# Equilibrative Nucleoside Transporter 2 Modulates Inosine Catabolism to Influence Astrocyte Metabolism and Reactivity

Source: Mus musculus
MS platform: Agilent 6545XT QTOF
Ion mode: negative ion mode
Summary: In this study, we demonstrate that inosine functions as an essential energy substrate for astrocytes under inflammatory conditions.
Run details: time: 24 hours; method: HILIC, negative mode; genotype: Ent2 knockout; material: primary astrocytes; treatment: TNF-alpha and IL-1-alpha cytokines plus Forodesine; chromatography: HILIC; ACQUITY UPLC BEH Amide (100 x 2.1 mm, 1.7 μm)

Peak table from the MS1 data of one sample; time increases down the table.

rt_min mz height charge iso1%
2.93 157.0 3.0e2 - -
2.94 255.2 3.0e2 - -
2.94 67.0 2.8e2 - -
2.95 154.9 2.8e2 - -
2.97 287.0 3.6e2 - -
3.10 67.0 3.1e2 - -
3.12 206.0 3.2e2 - -
3.13 197.0 3.0e2 - -
3.15 202.0 3.1e2 - -
3.15 255.2 3.0e2 - -
3.16 175.0 3.1e2 - -
3.18 62.0 3.0e2 - -
3.22 136.9 3.0e2 - -
3.31 840.7 3.5e2 - -
3.32 854.7 3.0e2 - -
3.36 1180.7 2.3e2 - -
3.39 143.0 2.9e2 - -
3.40 1274.7 3.4e2 - -
3.42 312.9 2.9e2 - -
3.47 1059.7 3.0e2 - -
3.48 1256.7 2.6e2 - -
3.48 1207.7 2.6e2 - -
3.51 989.8 2.6e2 - -
3.52 1089.8 3.3e2 - -
3.52 991.8 2.6e2 - -
3.58 1237.2 3.3e2 - -
3.59 1139.8 3.6e2 - -
3.62 1236.2 3.0e2 - -
3.63 108.0 3.1e2 - -
3.64 1332.7 3.5e2 - -
3.64 1140.8 3.4e2 - -
3.69 130.1 3.4e2 - -
3.74 1122.8 3.6e2 - -
3.74 1120.8 3.5e2 - -
3.75 1220.8 3.0e2 - -
3.79 868.9 3.6e2 - -
3.80 1026.0 3.0e2 - -
3.81 1165.0 2.6e2 - -
3.91 279.0 3.6e2 - -
3.91 458.9 3.4e2 - -
